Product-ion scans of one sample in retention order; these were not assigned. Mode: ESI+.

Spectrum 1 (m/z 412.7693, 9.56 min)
<productMz>124.9966 128.9846 163.0110 165.1555 167.0435 184.0688 190.1530 198.9679 202.1729 228.0616 230.9362 285.2515 319.1895 320.1953 337.1983 338.2062 355.2056 355.2365</productMz>
<abundance>10.50 9.33 36.45 9.47 12.10 12.68 10.35 14.28 10.06 9.77 9.33 9.62 32.50 9.62 100.00 14.14 26.10 9.47</abundance>

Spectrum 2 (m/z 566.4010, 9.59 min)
<productMz>104.0537 109.0997 176.9889 184.0667 233.1436 234.0656 266.3231 282.2681 313.2439 378.2133 394.3936 406.3940 417.2487 425.3863 426.3896 427.3915 502.4143 507.3617</productMz>
<abundance>11.61 12.38 10.22 32.52 10.06 10.22 10.53 13.46 9.91 10.06 20.59 9.91 10.06 100.00 60.69 17.19 14.39 13.00</abundance>

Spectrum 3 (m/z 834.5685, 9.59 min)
<productMz>109.0952 124.9957 146.9767 184.0672 185.0722 186.0749 341.2932 629.5262 649.4924 650.5007 651.5110 652.5856 653.4564 654.4624 775.5007 777.4404 832.5510 834.5688</productMz>
<abundance>5.24 5.56 13.48 100.00 4.21 4.10 5.64 4.29 8.32 6.02 12.10 4.19 14.17 5.08 11.18 9.88 4.13 13.45</abundance>

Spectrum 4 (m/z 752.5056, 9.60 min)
<productMz>119.0766 121.0912 131.0770 133.0917 147.1058 157.0894 184.0602 201.1507 203.1647 269.2076 294.2949 307.2763 308.2815 361.2473 362.2503 392.2637 393.2659 611.4973</productMz>
<abundance>8.00 5.32 7.41 7.04 6.00 8.00 37.33 6.47 15.08 5.90 12.83 18.21 5.76 100.00 30.20 26.98 13.02 7.70</abundance>

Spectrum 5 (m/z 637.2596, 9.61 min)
<productMz>147.1066 163.0046 184.0608 239.0298 260.9696 295.0861 336.9990 338.0004 393.0581 394.0606 469.0827 525.1420 526.1481 527.1411 581.2020 582.2051 583.2065 637.2590</productMz>
<abundance>10.44 2.13 3.01 8.01 2.10 3.18 34.67 2.54 32.03 7.34 9.67 36.30 12.96 3.46 100.00 29.66 8.42 36.18</abundance>

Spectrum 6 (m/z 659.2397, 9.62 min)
<productMz>121.1028 178.1129 184.0599 196.0730 264.2443 292.0745 295.0852 319.9716 369.3817 391.1298 406.2886 527.1506 583.2030 601.9855 610.7026 617.1970 639.2701 659.2392</productMz>
<abundance>1.60 1.70 4.50 1.58 2.45 2.43 1.51 1.49 1.70 2.24 1.79 2.22 3.68 1.51 1.56 1.51 1.53 100.00</abundance>

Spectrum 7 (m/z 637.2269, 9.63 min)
<productMz>147.0979 161.1125 162.9931 239.0159 295.0722 336.9814 337.9837 393.0372 394.0398 469.0594 470.0596 525.1141 526.1172 527.1196 581.1707 582.1736 583.1776 637.2264</productMz>
<abundance>9.03 1.50 1.45 4.87 2.65 34.06 3.64 38.16 5.22 7.59 2.09 37.28 9.25 2.05 100.00 28.96 5.51 28.76</abundance>

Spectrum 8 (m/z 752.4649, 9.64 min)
<productMz>114.0773 118.0705 119.0710 133.0848 157.0805 175.1242 184.0494 203.1535 269.1925 294.2771 307.2601 330.2362 361.2277 362.2302 392.2432 393.2445 611.4619 612.4636</productMz>
<abundance>7.92 8.67 6.66 8.41 6.28 6.03 36.62 19.70 9.88 16.75 14.27 6.73 100.00 32.52 32.40 10.20 9.65 9.23</abundance>

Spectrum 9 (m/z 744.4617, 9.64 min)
<productMz>95.0739 109.0874 123.1012 133.0863 135.0983 147.0984 149.1145 184.0498 263.2023 264.2079 267.2340 268.2358 306.2407 337.2337 507.3023 603.4588 604.4609 605.4652</productMz>
<abundance>3.31 4.99 2.98 3.01 2.80 3.29 2.58 50.83 4.86 2.64 5.27 2.77 6.26 3.04 3.07 100.00 43.14 14.86</abundance>

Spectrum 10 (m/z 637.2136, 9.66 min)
<productMz>147.0946 162.9911 227.0124 239.0110 295.0643 336.9743 337.9757 393.0281 394.0309 469.0470 470.0497 525.1021 526.1056 527.1066 581.1581 582.1599 583.1625 637.2112</productMz>
<abundance>9.47 1.78 1.64 6.67 3.26 40.04 4.64 42.94 5.91 9.40 2.00 43.36 10.49 1.71 100.00 31.74 5.80 31.30</abundance>

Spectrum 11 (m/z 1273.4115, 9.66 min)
<productMz>393.0271 525.1010 526.1048 581.1565 582.1587 583.1622 637.2109 638.2136 639.2149 640.2183</productMz>
<abundance>1.04 3.64 1.06 31.32 10.91 1.82 100.00 33.59 6.69 1.02</abundance>

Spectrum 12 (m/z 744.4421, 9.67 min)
<productMz>109.0845 111.0995 123.0980 137.1122 151.1235 184.0451 185.0489 245.1901 263.1972 267.2296 306.2326 337.2216 341.2533 506.2803 603.4432 604.4471 605.4522 606.4540</productMz>
<abundance>3.84 2.82 3.27 2.89 1.77 40.65 2.62 3.01 7.06 5.88 6.62 4.93 3.37 2.46 100.00 36.28 9.37 2.08</abundance>

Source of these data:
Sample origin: Homo sapiens
Mass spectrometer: maXis
Study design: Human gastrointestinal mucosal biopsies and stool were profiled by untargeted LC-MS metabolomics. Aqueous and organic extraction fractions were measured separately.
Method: organic extract, maXis
Material: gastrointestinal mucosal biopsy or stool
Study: Human dataset
MassIVE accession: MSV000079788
